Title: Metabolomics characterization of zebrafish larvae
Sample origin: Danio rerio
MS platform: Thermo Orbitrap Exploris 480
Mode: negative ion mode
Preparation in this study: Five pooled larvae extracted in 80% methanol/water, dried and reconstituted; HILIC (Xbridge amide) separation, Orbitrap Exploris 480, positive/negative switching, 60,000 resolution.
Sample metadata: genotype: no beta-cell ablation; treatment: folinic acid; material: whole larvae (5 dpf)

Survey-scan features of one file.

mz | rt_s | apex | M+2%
448.274 | 122 | 8.4e4 | -
337.740 | 122 | 8.3e4 | -
443.643 | 122 | 8.2e4 | -
181.992 | 122 | 8.2e4 | -
277.145 | 122 | 7.7e4 | -
422.201 | 122 | 7.2e4 | -
344.040 | 122 | 6.3e4 | -
268.040 | 122 | 6.3e4 | -
174.982 | 122 | 6.3e4 | -
324.128 | 122 | 5.3e4 | -
288.128 | 123 | 3.8e5 | -
325.166 | 123 | 3.4e5 | -
318.737 | 123 | 3.3e5 | -
230.013 | 123 | 2.9e5 | -
448.137 | 123 | 2.5e5 | -
374.201 | 123 | 2.3e5 | -
126.031 | 123 | 1.8e5 | -
312.091 | 123 | 1.6e5 | -
416.175 | 123 | 1.3e5 | -
375.562 | 123 | 1.3e5 | -
243.197 | 123 | 1.2e5 | -
247.028 | 123 | 9.6e4 | -
79.956 | 123 | 9.2e4 | -
396.185 | 123 | 9.1e4 | -
269.049 | 123 | 6.6e4 | -
156.971 | 123 | 5.7e4 | -
500.105 | 123 | 5.5e4 | -
371.189 | 123 | 5.1e4 | -
161.046 | 123 | 4.9e4 | -
247.989 | 124 | 1.5e5 | -
349.939 | 124 | 1.3e5 | -
91.004 | 124 | 1.1e5 | -
253.013 | 124 | 1.0e5 | -
215.838 | 124 | 8.8e4 | -
501.289 | 124 | 8.3e4 | -
651.201 | 124 | 7.4e4 | -
412.180 | 124 | 7.1e4 | -
253.181 | 124 | 6.9e4 | -
299.186 | 124 | 6.1e4 | -
211.097 | 124 | 5.7e4 | -
127.001 | 124 | 1.3e5 | -
119.035 | 124 | 1.2e5 | -
832.606 | 124 | 8.3e4 | -
302.107 | 125 | 5.1e5 | -
378.069 | 125 | 8.0e4 | -
229.144 | 125 | 4.9e4 | -
346.169 | 126 | 4.8e5 | -
370.169 | 126 | 4.3e5 | -
272.096 | 126 | 4.0e5 | -
372.185 | 126 | 3.9e5 | -
362.090 | 126 | 3.7e5 | -
442.227 | 126 | 2.8e5 | -
273.186 | 126 | 2.7e5 | -
468.243 | 126 | 2.1e5 | -
449.150 | 126 | 2.0e5 | -
271.101 | 126 | 1.9e5 | -
248.981 | 126 | 1.8e5 | -
326.122 | 126 | 1.8e5 | -
250.031 | 126 | 1.8e5 | -
314.939 | 126 | 1.7e5 | -
361.588 | 126 | 1.3e5 | -
255.033 | 126 | 1.2e5 | -
361.086 | 126 | 1.2e5 | -
298.112 | 126 | 1.2e5 | -
230.578 | 126 | 1.0e5 | -
241.087 | 126 | 9.3e4 | -
464.106 | 126 | 9.2e4 | -
797.560 | 126 | 9.1e4 | -
466.227 | 126 | 9.0e4 | -
240.871 | 126 | 8.5e4 | -
518.243 | 126 | 8.1e4 | -
528.272 | 126 | 7.3e4 | -
283.155 | 126 | 6.8e4 | -
311.150 | 126 | 6.6e4 | -
158.939 | 126 | 5.8e4 | -
340.796 | 126 | 5.7e4 | -
231.549 | 127 | 5.5e5 | -
233.155 | 127 | 3.4e5 | -
343.086 | 127 | 3.2e5 | -
195.139 | 127 | 2.9e5 | -
332.154 | 127 | 1.3e5 | -
229.181 | 127 | 1.2e5 | -
362.107 | 127 | 1.0e5 | -
162.023 | 127 | 7.3e4 | -
305.125 | 127 | 7.2e4 | -
83.025 | 127 | 6.4e4 | -
470.222 | 127 | 5.2e4 | -
368.154 | 127 | 5.2e4 | -
364.216 | 127 | 5.7e5 | -
137.024 | 127 | 4.5e5 | -
341.160 | 127 | 2.3e5 | -
446.258 | 127 | 1.2e5 | -
284.096 | 127 | 7.6e4 | -
160.935 | 127 | 6.5e4 | -
81.809 | 127 | 4.9e4 | -
159.066 | 128 | 2.0e5 | -
360.185 | 128 | 1.8e5 | -
423.221 | 128 | 1.6e5 | -
236.078 | 128 | 1.3e5 | -
363.208 | 128 | 9.5e4 | -
248.060 | 128 | 8.0e4 | -
430.190 | 128 | 7.9e4 | -
160.038 | 128 | 7.7e4 | -
226.801 | 128 | 7.1e4 | -
296.119 | 128 | 6.9e4 | -
236.060 | 128 | 6.9e4 | -
157.087 | 128 | 6.8e4 | -
348.185 | 129 | 5.6e5 | -
275.165 | 129 | 4.5e5 | -
303.233 | 129 | 3.5e5 | -
224.541 | 129 | 2.4e5 | -
296.096 | 129 | 2.3e5 | -
527.269 | 129 | 2.0e5 | -
256.029 | 129 | 1.9e5 | -
269.140 | 129 | 1.4e5 | -
223.134 | 129 | 1.4e5 | -
223.570 | 129 | 1.3e5 | -
251.093 | 129 | 1.1e5 | -
420.242 | 129 | 1.0e5 | -
260.096 | 129 | 9.3e4 | -
194.906 | 129 | 8.7e4 | -
275.202 | 129 | 8.1e4 | -
315.233 | 129 | 7.7e4 | -
290.107 | 129 | 7.2e4 | -
283.243 | 129 | 6.7e4 | -
237.871 | 129 | 6.4e4 | -
238.870 | 129 | 5.7e4 | -
329.143 | 129 | 2.0e5 | -
228.993 | 129 | 8.4e4 | -
325.275 | 129 | 6.3e4 | -
591.390 | 130 | 2.8e5 | -
283.228 | 130 | 2.7e5 | -
368.130 | 130 | 1.2e5 | -
271.155 | 130 | 1.2e5 | -
339.290 | 130 | 1.1e5 | -
239.108 | 130 | 9.5e4 | -
258.153 | 130 | 8.0e4 | -
137.892 | 130 | 5.8e4 | -
295.228 | 131 | 5.4e5 | -
253.217 | 131 | 4.4e5 | -
271.933 | 131 | 2.8e5 | -
293.211 | 131 | 2.5e5 | -
357.150 | 131 | 2.5e5 | -
311.259 | 131 | 2.5e5 | -
330.252 | 131 | 2.2e5 | -
207.103 | 131 | 1.9e5 | -
525.253 | 131 | 1.7e5 | -
193.160 | 131 | 1.6e5 | -
294.081 | 131 | 1.6e5 | -
351.204 | 131 | 1.4e5 | -
173.007 | 131 | 1.3e5 | -
778.421 | 131 | 1.2e5 | -
345.022 | 131 | 1.2e5 | -
295.134 | 131 | 1.2e5 | -
545.315 | 131 | 1.0e5 | -
325.239 | 131 | 9.1e4 | -
163.113 | 131 | 8.6e4 | -
251.165 | 131 | 7.8e4 | -
302.125 | 131 | 7.7e4 | -
367.004 | 131 | 7.3e4 | -
353.270 | 131 | 6.4e4 | -
341.270 | 131 | 6.2e4 | -
201.113 | 131 | 5.7e4 | -
300.012 | 132 | 8.2e4 | -
667.087 | 132 | 6.2e4 | -
587.359 | 132 | 1.9e5 | -
389.091 | 132 | 1.4e5 | -
459.296 | 132 | 1.2e5 | -
193.123 | 132 | 1.0e5 | -
442.190 | 132 | 9.3e4 | -
82.954 | 132 | 9.2e4 | -
322.169 | 133 | 4.8e5 | -
301.121 | 133 | 4.7e5 | -
241.217 | 133 | 4.4e5 | -
257.176 | 133 | 4.3e5 | -
270.207 | 133 | 3.9e5 | -
313.181 | 133 | 3.8e5 | -
227.997 | 133 | 3.5e5 | -
220.147 | 133 | 3.3e5 | -
577.374 | 133 | 3.1e5 | -
120.032 | 133 | 3.0e5 | -
207.139 | 133 | 2.6e5 | -
249.186 | 133 | 2.3e5 | -
265.181 | 133 | 2.3e5 | -
445.281 | 133 | 2.2e5 | -
213.186 | 133 | 2.2e5 | -
228.205 | 133 | 2.2e5 | -
246.081 | 133 | 2.2e5 | -
185.155 | 133 | 2.1e5 | -
389.068 | 133 | 1.8e5 | -
388.156 | 133 | 1.7e5 | -
281.176 | 133 | 1.7e5 | -
267.197 | 133 | 1.5e5 | -
281.212 | 133 | 1.5e5 | -
267.233 | 133 | 1.4e5 | -
348.149 | 133 | 1.2e5 | -
417.159 | 133 | 1.2e5 | -
79.958 | 133 | 1.2e5 | -
194.046 | 133 | 1.0e5 | -
383.280 | 133 | 9.4e4 | -
